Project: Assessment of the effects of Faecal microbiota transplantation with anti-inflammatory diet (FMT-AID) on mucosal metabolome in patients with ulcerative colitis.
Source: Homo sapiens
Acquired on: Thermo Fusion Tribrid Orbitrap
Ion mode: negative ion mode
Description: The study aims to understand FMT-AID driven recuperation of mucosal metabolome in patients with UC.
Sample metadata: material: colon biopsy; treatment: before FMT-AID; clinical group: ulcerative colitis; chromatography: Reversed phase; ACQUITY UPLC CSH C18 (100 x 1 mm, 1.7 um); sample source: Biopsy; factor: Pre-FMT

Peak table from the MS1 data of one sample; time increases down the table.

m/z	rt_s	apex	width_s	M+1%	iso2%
170.9861	449	6.2e3	9	-	-
279.0810	450	4.3e4	7	-	-
487.2564	450	2.1e4	9	-	-
542.2835	450	8.1e3	7	-	-
240.0337	450	6.9e3	18	-	-
166.9750	450	6.3e3	11	-	-
180.8996	450	4.9e3	11	-	-
275.1039	452	7.2e4	11	14	-
473.2256	452	2.4e4	9	-	-
300.1931	452	1.4e4	12	-	-
115.0035	452	7.0e3	14	-	-
196.0616	452	6.7e3	14	-	-
202.9610	452	6.1e3	69	-	-
340.2244	454	6.0e4	9	-	-
319.0956	454	4.0e4	14	-	-
314.1148	454	2.1e4	9	-	-
112.9990	454	2.1e4	14	-	-
558.2937	454	1.7e4	9	-	-
429.1417	454	1.2e4	7	-	-
346.1146	454	1.1e4	12	-	-
115.9231	454	5.4e3	9	-	-
224.0565	456	7.7e4	9	-	-
514.2997	456	5.2e4	7	-	-
247.1189	456	2.9e4	7	-	-
209.0456	456	2.7e4	11	-	-
182.9886	456	1.9e4	59	-	-
196.9854	456	1.6e4	21	-	-
690.3212	456	1.3e4	7	-	-
231.0776	456	1.2e4	7	-	-
297.0364	456	1.1e4	99	-	-
147.0450	456	1.0e4	14	-	-
543.2784	456	1.0e4	7	-	-
793.4111	456	6.3e3	7	-	-
257.0070	456	6.3e3	20	-	-
90.9941	458	4.7e4	34	-	-
616.3316	458	2.2e4	7	-	-
545.2734	458	1.4e4	7	-	-
349.9067	458	1.2e4	153	-	-
112.9724	458	9.2e3	20	-	-
689.3154	458	7.8e3	7	-	-
